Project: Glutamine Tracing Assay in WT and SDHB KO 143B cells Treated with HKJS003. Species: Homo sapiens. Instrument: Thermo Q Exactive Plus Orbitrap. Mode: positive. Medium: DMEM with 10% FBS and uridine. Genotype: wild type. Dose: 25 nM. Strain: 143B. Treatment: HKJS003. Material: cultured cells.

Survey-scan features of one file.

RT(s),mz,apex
607,164.144,3.3e4
607,128.082,3.1e4
607,74.118,3.0e4
607,165.102,3.0e4
609,303.048,9.1e4
609,309.166,4.9e4
609,200.201,3.5e4
610,108.058,4.2e4
610,168.066,4.1e4
610,85.029,3.8e4
610,185.184,3.6e4
610,179.092,3.3e4
610,536.374,3.3e4
612,150.128,4.0e4
612,170.154,3.5e4
612,313.321,2.9e4
612,279.102,2.7e4
613,98.985,3.9e5
613,261.037,3.6e5
613,207.005,2.5e5
613,140.011,2.0e5
613,278.064,1.9e5
613,305.001,1.9e5
613,521.067,1.0e5
613,333.058,9.4e4
613,298.993,7.6e4
613,360.996,6.7e4
613,220.133,3.9e4
613,570.458,3.5e4
613,172.112,3.4e4
615,243.027,3.9e5
615,327.080,1.4e5
615,109.029,1.1e5
615,432.112,9.3e4
615,402.978,9.2e4
615,543.050,6.4e4
615,99.045,6.3e4
615,744.083,5.2e4
615,565.031,5.0e4
615,440.963,4.7e4
615,424.960,4.4e4
615,433.109,4.4e4
615,436.342,3.5e4
615,196.133,3.4e4
615,120.091,3.3e4
615,324.033,3.3e4
615,462.944,3.1e4
616,148.061,2.3e5
616,427.096,1.4e5
616,123.092,3.9e4
616,311.112,3.8e4
616,144.066,3.7e4
616,483.015,3.7e4
616,159.100,3.5e4
616,215.158,3.3e4
617,237.955,8.3e4
617,310.115,5.9e4
617,163.123,4.0e4
617,163.098,3.8e4
619,266.115,3.0e5
619,288.134,2.9e5
619,175.144,2.3e5
619,289.131,2.0e5
619,283.117,1.2e5
619,277.103,1.0e5
619,284.114,6.7e4
619,91.055,6.1e4
619,286.127,5.4e4
619,111.081,3.2e4
619,169.123,2.9e4
619,70.049,2.9e4
620,337.144,3.1e4
622,144.048,2.8e5
622,110.097,3.5e4
622,194.154,3.4e4
622,163.075,3.3e4
623,96.081,4.0e5
623,298.097,1.2e5
623,267.108,1.1e5
623,123.075,6.3e4
623,377.229,3.6e4
623,405.023,3.5e4
623,139.098,3.3e4
623,333.300,3.1e4
623,382.866,2.7e4
625,262.907,1.4e5
625,336.140,1.0e5
625,313.064,7.2e4
625,236.957,5.8e4
625,250.094,4.4e4
625,186.124,3.2e4
625,272.222,3.2e4
625,133.080,3.1e4
625,129.055,2.9e4
625,193.123,2.9e4
626,291.082,9.9e4
626,183.975,9.7e4
626,290.146,7.9e4
626,134.045,6.6e4
626,91.055,6.1e4
